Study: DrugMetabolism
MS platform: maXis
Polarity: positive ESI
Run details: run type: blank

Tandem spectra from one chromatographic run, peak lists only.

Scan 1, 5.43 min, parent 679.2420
337.1049 [478]; 338.1063 [167]; 339.1113 [50]; 365.1347 [1000]; 366.1384 [297]

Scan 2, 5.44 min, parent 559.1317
143.1283 [11]; 197.0791 [9]; 200.9998 [12]; 207.0078 [16]; 223.0631 [33]; 224.0629 [18]; 224.0908 [11]; 225.0683 [33]; 226.0353 [18]; 278.9428 [9]; 299.0647 [31]; 300.0590 [12]; 300.1238 [9]; 301.0602 [14]; 327.2106 [9]; 356.0671 [22]; 357.0750 [68]; 358.0700 [10]; 360.0329 [11]; 371.0999 [19]; 373.0984 [48]; 374.1010 [41]; 375.0980 [17]; 402.2660 [13]; 471.0574 [11]; 484.8405 [9]; 557.4193 [12]; 559.1311 [1000]

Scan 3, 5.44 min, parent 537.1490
91.0549 [77]; 103.0673 [62]; 106.0327 [57]; 195.0648 [55]; 207.0289 [87]; 215.0414 [60]; 223.0641 [527]; 224.1137 [62]; 225.0437 [443]; 227.0266 [60]; 282.0533 [87]; 285.0103 [224]; 287.0006 [57]; 299.0592 [184]; 308.9751 [57]; 324.9886 [57]; 338.1039 [62]; 355.0681 [1000]; 356.0733 [341]; 357.0656 [139]; 358.9803 [75]; 371.1138 [209]; 372.1022 [303]; 373.0957 [144]; 374.0994 [124]; 445.1277 [62]; 534.4951 [65]; 535.5699 [60]

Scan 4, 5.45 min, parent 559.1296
211.0891 [48]; 281.0778 [57]; 284.8795 [40]; 301.1962 [60]; 338.0996 [57]; 341.0192 [52]; 371.0824 [38]; 371.1059 [50]; 373.1100 [79]; 375.0942 [50]; 376.1047 [43]; 476.6995 [38]; 502.3080 [38]; 553.9844 [62]; 557.2392 [40]; 557.4515 [105]; 559.1326 [1000]

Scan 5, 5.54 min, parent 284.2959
80.9472 [83]; 113.0906 [37]; 115.0710 [113]; 121.0954 [46]; 135.1135 [53]; 144.1362 [51]; 153.0874 [97]; 155.9974 [37]; 177.1536 [55]; 191.1525 [44]; 232.0604 [65]; 233.9009 [152]; 237.1036 [51]; 243.8841 [76]; 249.8493 [60]; 251.2176 [53]; 256.8777 [46]; 261.8936 [122]; 269.9185 [76]; 279.9048 [143]; 284.2971 [1000]

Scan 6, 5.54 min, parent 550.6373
178.9816 [22]; 190.9004 [18]; 227.0896 [42]; 283.2542 [27]; 296.2574 [24]; 298.3439 [50]; 299.3328 [42]; 299.3595 [19]; 305.1341 [29]; 305.1631 [19]; 337.1185 [25]; 338.1292 [32]; 344.8075 [19]; 365.1268 [24]; 385.1693 [28]; 386.8762 [28]; 390.9367 [22]; 424.3259 [32]; 433.0520 [22]; 455.0325 [21]; 494.8642 [19]; 495.7608 [23]; 509.9266 [32]; 517.9408 [22]; 547.3219 [22]; 548.0400 [34]; 548.6035 [46]; 550.6313 [1000]

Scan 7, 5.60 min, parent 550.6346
135.0514 [19]; 142.9278 [17]; 222.8520 [17]; 249.1550 [27]; 261.0373 [33]; 296.3269 [23]; 319.1780 [18]; 323.8358 [18]; 337.1048 [51]; 338.1032 [20]; 379.2459 [23]; 391.9765 [17]; 425.8591 [25]; 460.0731 [21]; 461.0244 [19]; 463.4238 [24]; 469.6724 [19]; 475.2671 [20]; 480.6616 [19]; 489.3281 [23]; 492.9950 [26]; 511.2998 [29]; 515.1942 [18]; 546.9290 [19]; 547.2561 [27]; 548.0385 [40]; 548.6096 [20]; 550.6296 [1000]

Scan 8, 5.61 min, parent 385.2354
115.9719 [53]; 118.0150 [53]; 123.0400 [58]; 161.1319 [74]; 162.9541 [58]; 170.1971 [48]; 180.0614 [69]; 195.0977 [50]; 205.0818 [88]; 206.9328 [74]; 209.1115 [101]; 223.1238 [61]; 237.1041 [50]; 258.9120 [50]; 264.0697 [61]; 304.9916 [45]; 317.2238 [50]; 321.2671 [48]; 324.9705 [66]; 329.2285 [50]; 338.3523 [114]; 339.3458 [69]; 383.2178 [53]; 383.2722 [225]; 383.3452 [53]; 385.2362 [1000]

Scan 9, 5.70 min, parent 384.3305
80.9442 [83]; 121.0617 [73]; 239.0845 [80]; 266.1660 [73]; 279.9837 [62]; 302.1321 [73]; 323.0655 [56]; 338.3407 [170]; 339.3535 [90]; 351.8283 [62]; 354.8667 [132]; 382.1953 [62]; 384.3307 [1000]

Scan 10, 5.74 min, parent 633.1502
156.1324 [17]; 167.0520 [25]; 195.0015 [17]; 223.0640 [44]; 225.0502 [25]; 233.1733 [39]; 282.0513 [18]; 285.0135 [20]; 297.0783 [20]; 297.1318 [17]; 307.2032 [18]; 337.0984 [56]; 356.0650 [37]; 357.0486 [20]; 357.0821 [25]; 359.0360 [16]; 371.1055 [23]; 372.1039 [41]; 373.0930 [65]; 374.1000 [27]; 447.1154 [30]; 548.0775 [16]; 552.3689 [16]; 586.6675 [17]; 608.2754 [16]; 624.3117 [16]; 631.3408 [17]; 633.1513 [1000]

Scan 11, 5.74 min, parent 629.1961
149.0448 [86]; 167.0522 [80]; 223.0602 [252]; 224.0634 [128]; 225.0547 [166]; 239.0956 [76]; 281.0515 [116]; 285.0077 [256]; 297.0780 [181]; 299.0637 [462]; 300.0795 [80]; 301.0572 [126]; 337.1063 [84]; 341.0219 [92]; 343.0001 [84]; 355.0716 [1000]; 356.0745 [322]; 357.0680 [214]; 359.0252 [160]; 361.0232 [162]; 371.1032 [903]; 372.1025 [687]; 373.0854 [248]; 374.0974 [116]; 429.0844 [111]; 430.1125 [88]; 445.1244 [156]; 627.2653 [88]

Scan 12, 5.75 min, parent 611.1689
149.0411 [48]; 223.0604 [302]; 225.0421 [143]; 225.0697 [62]; 227.0195 [47]; 266.9963 [155]; 285.0084 [200]; 286.0099 [78]; 297.0748 [62]; 299.0685 [49]; 301.0579 [59]; 355.0697 [1000]; 356.0707 [372]; 357.0636 [101]; 358.0737 [50]; 359.0272 [86]; 365.1346 [51]; 371.1007 [792]; 372.1066 [214]; 373.0998 [130]; 374.0799 [45]; 429.0881 [115]; 445.1199 [202]; 446.1227 [49]

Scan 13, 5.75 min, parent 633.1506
75.0473 [13]; 109.0840 [15]; 223.0581 [32]; 224.0661 [33]; 225.0608 [42]; 227.1185 [13]; 287.0127 [18]; 291.1754 [12]; 297.0791 [19]; 299.0762 [24]; 301.0610 [22]; 311.2951 [17]; 337.1019 [12]; 355.0693 [27]; 356.0333 [15]; 356.0705 [25]; 357.0721 [59]; 371.1083 [41]; 372.1023 [87]; 373.0963 [61]; 374.0989 [38]; 446.1264 [18]; 447.1194 [33]; 448.0970 [17]; 505.0894 [12]; 578.1302 [16]; 630.9137 [13]; 633.1506 [1000]

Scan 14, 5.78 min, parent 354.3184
76.9987 [194]; 79.0074 [125]; 85.0963 [90]; 89.0360 [83]; 99.1169 [114]; 101.0383 [69]; 103.0714 [125]; 117.0687 [118]; 125.1352 [159]; 131.0837 [104]; 132.0884 [107]; 147.0823 [256]; 159.1137 [93]; 177.1304 [86]; 198.8641 [86]; 217.0719 [73]; 223.1005 [73]; 244.9977 [76]; 258.8615 [69]; 261.2247 [86]; 294.1413 [128]; 313.2905 [471]; 314.2984 [256]; 328.9817 [76]; 329.3136 [114]; 331.3016 [1000]; 332.3077 [685]; 349.3212 [125]

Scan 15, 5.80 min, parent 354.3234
76.9984 [81]; 79.0173 [140]; 95.0056 [134]; 105.0330 [81]; 131.0847 [244]; 135.0835 [114]; 149.0942 [85]; 178.9589 [101]; 208.0295 [88]; 213.9869 [78]; 223.1053 [91]; 237.1180 [85]; 265.2133 [81]; 267.0208 [75]; 267.0851 [104]; 303.0280 [107]; 313.2939 [313]; 313.3348 [75]; 331.3044 [1000]; 332.3027 [287]; 332.3280 [182]; 333.3095 [78]; 349.3096 [85]; 350.3195 [101]; 352.1812 [111]; 352.2131 [85]; 352.3710 [127]; 354.3226 [775]

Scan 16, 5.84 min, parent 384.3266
80.9442 [54]; 271.9175 [92]; 281.1250 [51]; 318.9266 [46]; 340.0563 [48]; 359.8600 [46]; 363.8073 [59]; 379.8284 [51]; 382.2726 [48]; 384.3310 [1000]

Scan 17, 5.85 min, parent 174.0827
144.9882 [262]; 151.9339 [323]; 174.0851 [1000]

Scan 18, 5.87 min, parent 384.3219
114.9528 [316]; 123.0353 [789]; 202.0032 [333]; 208.9017 [281]; 209.0759 [509]; 307.1581 [351]; 311.1503 [456]; 313.0624 [281]; 324.9235 [526]; 337.1714 [281]; 338.3089 [474]; 338.3535 [1000]; 339.3520 [701]; 348.2945 [298]; 350.6844 [614]; 364.2885 [316]; 367.0128 [298]; 367.2043 [281]; 378.2114 [333]; 380.9795 [403]; 382.1856 [316]; 382.2106 [474]

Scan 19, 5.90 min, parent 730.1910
108.0825 [86]; 117.0871 [180]; 157.1234 [66]; 175.1243 [72]; 233.1671 [51]; 253.8447 [47]; 273.1851 [50]; 311.8820 [42]; 320.2278 [41]; 337.1071 [1000]; 338.1078 [215]; 356.9349 [43]; 365.1344 [99]; 366.1421 [77]; 447.2977 [85]; 525.8484 [41]; 728.5190 [56]

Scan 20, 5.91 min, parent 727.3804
108.0848 [106]; 115.0701 [53]; 117.0880 [140]; 135.0996 [64]; 137.1051 [116]; 157.1212 [81]; 166.1294 [70]; 175.1306 [220]; 176.1383 [61]; 195.1471 [85]; 225.0597 [49]; 244.1646 [51]; 247.8312 [66]; 253.8343 [57]; 257.1550 [55]; 282.1935 [53]; 337.0226 [53]; 337.1052 [1000]; 338.1077 [201]; 340.2357 [51]; 365.1382 [72]; 449.3009 [53]; 456.3171 [51]; 583.2057 [55]; 590.4418 [64]; 646.7583 [55]; 681.3358 [49]; 725.8311 [66]

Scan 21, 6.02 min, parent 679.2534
337.1052 [428]; 338.1105 [90]; 365.1373 [1000]; 366.1424 [253]

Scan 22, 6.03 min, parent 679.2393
337.1081 [348]; 338.1087 [77]; 365.1369 [1000]; 366.1366 [235]

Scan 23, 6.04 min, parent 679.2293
337.1052 [542]; 338.1064 [81]; 365.1353 [1000]; 366.1386 [224]

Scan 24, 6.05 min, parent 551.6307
244.1286 [24]; 294.0512 [32]; 297.2633 [41]; 298.3454 [52]; 337.1075 [95]; 339.0920 [27]; 353.8054 [34]; 371.1480 [39]; 378.9162 [23]; 385.2346 [22]; 391.2275 [21]; 391.4328 [22]; 408.3155 [21]; 462.6553 [24]; 476.9997 [21]; 482.2966 [21]; 487.1969 [19]; 505.9291 [19]; 511.3211 [29]; 526.4125 [38]; 535.5174 [34]; 548.6167 [52]; 549.2368 [22]; 549.3732 [24]; 549.5913 [24]; 549.6738 [28]; 551.6304 [1000]

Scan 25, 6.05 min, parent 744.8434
94.0654 [73]; 123.0836 [120]; 153.0940 [88]; 166.1219 [73]; 211.0939 [73]; 211.1390 [91]; 231.1594 [164]; 253.1400 [85]; 305.8784 [85]; 312.7320 [76]; 320.7363 [79]; 326.0865 [73]; 337.1092 [146]; 381.2493 [91]; 389.2753 [76]; 419.2666 [88]; 428.1974 [76]; 428.2522 [73]; 500.5058 [85]; 573.3792 [79]; 596.6180 [88]; 696.9869 [120]; 738.2527 [88]; 741.5932 [216]; 742.0673 [91]; 742.5903 [190]; 743.1815 [85]; 744.8427 [1000]

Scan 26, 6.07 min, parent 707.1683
191.0269 [44]; 195.8063 [35]; 225.0609 [69]; 264.1667 [42]; 271.0091 [38]; 286.0264 [47]; 297.0813 [42]; 298.0831 [46]; 300.0611 [38]; 301.0627 [54]; 355.0762 [171]; 356.0705 [54]; 357.0682 [145]; 365.1375 [512]; 366.1322 [90]; 371.1043 [42]; 372.0998 [67]; 373.0986 [155]; 375.0980 [44]; 430.0835 [61]; 431.0879 [59]; 445.1097 [63]; 446.1264 [44]; 447.1248 [61]; 448.1186 [53]; 668.9777 [40]; 705.5584 [72]; 707.1688 [1000]

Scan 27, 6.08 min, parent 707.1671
173.0789 [40]; 223.0538 [43]; 225.0401 [57]; 297.0908 [52]; 299.0782 [49]; 337.1010 [60]; 351.8831 [36]; 356.0751 [39]; 357.0777 [35]; 358.0789 [36]; 359.0754 [35]; 365.1356 [660]; 366.1362 [113]; 367.1430 [51]; 371.0737 [38]; 371.1019 [109]; 372.1033 [60]; 373.1120 [101]; 387.1718 [38]; 389.2934 [40]; 393.2544 [35]; 429.0847 [57]; 430.0934 [48]; 431.0864 [80]; 447.1215 [56]; 448.3210 [37]; 705.4845 [42]; 707.1718 [1000]

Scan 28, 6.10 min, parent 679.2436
337.1051 [602]; 338.1133 [108]; 365.1355 [1000]; 366.1390 [193]

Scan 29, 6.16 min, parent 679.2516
337.1072 [522]; 338.1100 [111]; 365.1356 [1000]; 366.1382 [224]

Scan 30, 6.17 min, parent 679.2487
337.1064 [455]; 338.1100 [58]; 365.1356 [1000]; 366.1388 [173]; 677.4761 [61]
